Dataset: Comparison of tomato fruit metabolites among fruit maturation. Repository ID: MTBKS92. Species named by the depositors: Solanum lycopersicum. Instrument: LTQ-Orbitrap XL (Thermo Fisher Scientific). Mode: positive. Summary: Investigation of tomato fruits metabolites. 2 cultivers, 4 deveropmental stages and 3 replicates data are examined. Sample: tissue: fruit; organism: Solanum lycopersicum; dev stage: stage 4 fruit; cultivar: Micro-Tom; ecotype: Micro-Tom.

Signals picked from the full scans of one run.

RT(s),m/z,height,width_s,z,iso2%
4061,403.280,7.0e4,35,1,-
4061,462.317,4.4e4,39,-,-
4062,1123.678,1.9e5,43,1,27
4062,249.148,6.6e4,33,2,-
4064,540.612,1.6e5,1401,-,-
4064,761.588,1.6e5,21,-,-
4064,565.429,1.5e5,21,2,-
4064,360.319,7.7e4,23,-,-
4064,342.308,7.6e4,27,-,-
4064,641.270,5.7e4,103,-,-
4064,736.597,4.7e4,19,2,-
4066,386.275,3.6e5,23,2,-
4066,557.443,3.1e5,21,2,-
4066,741.582,1.8e5,23,1,13
4066,248.148,1.7e5,35,2,-
4066,463.337,1.2e5,35,1,-
4066,227.634,8.5e4,33,2,-
4066,742.636,5.7e4,23,-,-
4066,747.591,4.5e4,17,1,-
4068,378.289,2.9e5,27,2,-
4068,423.286,1.6e5,31,1,-
4068,770.535,1.6e5,23,1,-
4068,549.454,1.4e5,19,2,-
4068,444.306,1.1e5,35,1,-
4068,232.173,8.2e4,39,2,-
4068,188.000,7.9e4,35,-,-
4068,199.135,6.2e4,39,-,-
4068,429.279,6.0e4,37,-,-
4068,453.253,5.7e4,33,-,-
4068,744.583,4.9e4,17,2,-
4068,427.290,4.5e4,35,-,-
4070,359.316,3.3e5,23,-,-
4070,341.305,3.3e5,23,-,-
4070,370.300,1.5e5,25,2,-
4070,801.576,8.5e4,27,1,11
4070,762.592,7.0e4,25,1,-
4070,458.232,6.3e4,35,-,-
4070,267.268,5.6e4,33,-,-
4070,387.275,5.4e4,25,2,-
4070,376.342,5.4e4,23,-,-
4070,1103.703,5.2e4,2518,-,-
4070,653.590,4.6e4,27,1,-
4070,626.279,4.4e4,549,-,-
4070,240.161,4.0e4,35,-,-
4072,443.268,7.6e4,43,1,-
4072,384.347,5.7e4,35,1,-
4072,338.342,4.9e4,37,-,-
4085,310.310,1.3e5,24,1,-
4099,235.176,4.0e4,20,-,-
4115,125.986,4.2e4,526,-,-
4122,772.521,6.6e4,20,1,-
4138,383.367,6.6e4,24,1,-
4168,367.284,1.0e5,22,1,-
4168,235.176,4.2e4,16,-,-
4172,349.274,4.1e4,24,1,-
4189,336.326,4.7e4,20,1,-
4191,235.185,4.3e4,49,1,-
4195,541.281,6.3e4,1078,-,-
4197,102.091,1.5e5,10,-,-
4199,395.367,8.0e4,33,1,-
4205,235.176,4.8e4,18,-,-
4209,102.091,1.9e5,181,-,-
4219,545.944,8.9e4,1009,-,-
4219,551.351,4.8e4,612,2,-
4237,496.257,4.2e4,22,2,-
4237,775.536,4.0e4,20,-,-
4263,442.389,6.7e4,45,1,-
4274,736.491,3.9e4,22,1,-
4298,397.383,1.2e5,35,-,-
4302,778.538,9.1e4,23,1,14
4327,546.278,7.3e4,1051,-,-
4327,535.271,6.1e4,925,-,-
4339,235.175,4.1e4,22,-,-
4362,235.185,4.2e4,47,-,-
4394,102.091,1.3e5,179,-,-
4396,696.541,2.3e5,26,1,9
4398,628.195,8.0e4,20,1,29
4398,376.753,4.8e4,36,2,-
4398,384.739,4.5e4,26,2,-
4410,754.538,8.0e4,28,1,12
4420,312.326,5.3e4,25,1,-
4422,615.498,3.5e5,20,1,8
4460,540.947,1.4e5,1399,-,-
4460,321.315,9.5e4,21,1,-
4460,228.196,7.1e4,26,1,-
4460,675.676,6.9e4,18,1,12
4460,235.184,6.3e4,37,-,-
4510,391.284,3.4e5,28,1,3
4510,149.023,9.8e4,30,1,-
4512,279.159,4.1e4,30,1,-
4514,688.491,8.5e4,22,1,-
4554,730.538,1.7e5,27,1,11
4554,111.020,5.6e4,805,-,-
4554,698.557,4.9e4,27,1,-
4573,714.507,9.8e4,25,1,12
4577,716.567,1.2e5,21,1,10
4585,470.420,1.2e5,29,-,-
4593,932.630,2.8e5,21,1,16
4593,591.498,1.8e5,23,1,7
4604,490.287,4.2e4,22,2,-
4608,617.514,3.3e5,22,1,8
4608,337.274,4.3e4,20,1,-
4612,756.554,2.5e5,29,1,11
4646,632.392,8.9e4,20,1,6
4646,672.423,7.6e4,20,1,7
4646,389.738,4.5e4,22,-,-
4674,932.631,5.4e4,22,1,16
4688,820.525,6.6e4,27,1,16
4689,674.439,1.6e5,26,1,8
4689,410.762,6.7e4,24,2,-
4689,846.540,5.8e4,26,1,14
4691,714.470,1.5e5,26,1,9
4707,235.185,4.0e4,18,1,-
4709,144.982,1.4e5,392,-,-
4709,702.213,4.2e4,19,1,30
4721,714.507,6.9e4,24,1,10
4721,744.554,5.4e4,30,1,-
4729,399.347,6.0e4,87,-,-
4754,690.507,7.5e4,25,1,10
4768,756.554,2.0e5,27,1,11
4773,575.503,5.2e4,25,1,-
4775,313.274,6.6e4,23,1,-
4777,593.514,9.9e4,23,1,7
4777,337.274,4.8e4,23,1,-
4785,340.357,2.9e5,23,1,2
4801,366.373,1.0e5,21,1,-
4807,960.662,2.7e5,22,1,17
4807,619.530,1.1e5,22,1,8
4810,732.554,2.0e5,31,-,-
4816,733.557,9.4e4,29,-,-
4825,648.423,6.5e4,24,1,-
4825,608.392,6.5e4,26,1,-
4825,754.478,4.0e4,26,1,-
4827,377.738,4.9e4,24,2,-
4827,780.493,4.7e4,26,1,11
4832,794.578,3.5e5,20,1,11
4832,615.498,2.5e5,18,1,8
4834,815.507,4.6e4,20,1,-
4881,960.662,6.7e4,22,1,19
4883,619.529,4.4e4,22,1,-
4887,390.773,5.4e4,28,2,-
4888,690.470,1.4e5,30,-,-
4888,822.540,8.6e4,36,1,12
4888,406.748,4.6e4,30,2,-
4890,650.439,1.3e5,30,1,8
4890,758.541,4.6e4,17,1,-
4892,796.525,1.3e5,28,1,8
4893,398.762,6.6e4,32,2,-
4893,691.474,5.0e4,30,-,-
4932,716.486,5.3e4,32,1,-
4932,676.455,5.0e4,30,1,-
4932,848.556,4.0e4,32,1,13
4947,429.373,5.0e4,21,1,-
4974,936.662,1.2e5,21,1,16
4974,427.378,5.0e4,23,1,-
4984,617.514,1.8e5,18,1,8
4986,144.982,2.2e5,249,-,-
4986,817.523,8.5e4,18,1,11
4986,801.549,5.0e4,18,1,12
4999,144.982,2.1e5,14,-,-
5036,591.387,4.3e4,1061,-,-
5036,503.334,4.1e4,1143,-,-
5040,962.678,1.1e5,21,1,17
5047,144.982,2.5e5,16,-,-
5051,784.585,9.3e4,43,-,-
5065,718.538,2.0e5,29,1,10
5083,144.982,2.8e5,31,1,48
5086,103.956,4.2e4,244,-,-
5096,744.554,5.8e4,33,-,-
5114,144.982,2.3e5,21,-,-
5127,772.595,5.6e4,19,1,12
5135,144.982,2.6e5,46,-,-
5143,819.538,4.0e4,20,1,-
5145,798.609,3.0e5,18,1,12
5147,803.564,5.0e4,18,1,12
5147,619.529,4.0e4,20,1,-
5151,850.251,6.1e4,16,1,50
5157,547.361,4.2e4,1091,-,-
5161,744.554,1.3e5,34,1,20
5213,430.380,1.2e5,14,-,-
5219,429.373,2.5e5,19,-,-
5220,430.381,1.4e5,12,1,6
5220,445.367,8.0e4,17,1,-
5232,235.185,4.2e4,85,1,-
5236,144.982,2.1e5,205,-,-
5236,605.402,4.2e4,1104,-,-
5266,592.551,4.5e4,32,1,-
5276,694.619,4.5e4,40,-,-
5278,774.609,5.0e4,18,1,11
5294,800.625,6.6e4,18,1,13
5306,924.270,6.5e4,14,1,54
5316,650.593,5.8e4,36,1,-
5350,760.585,2.0e5,172,-,-
5352,606.567,5.4e4,40,-,-
5358,761.589,9.5e4,166,1,-
5360,610.184,1.3e5,16,1,28
5364,235.186,4.0e4,34,-,-
5374,844.687,4.2e4,24,1,14
5392,235.176,4.5e4,8,-,-
5398,680.480,7.9e4,16,1,11
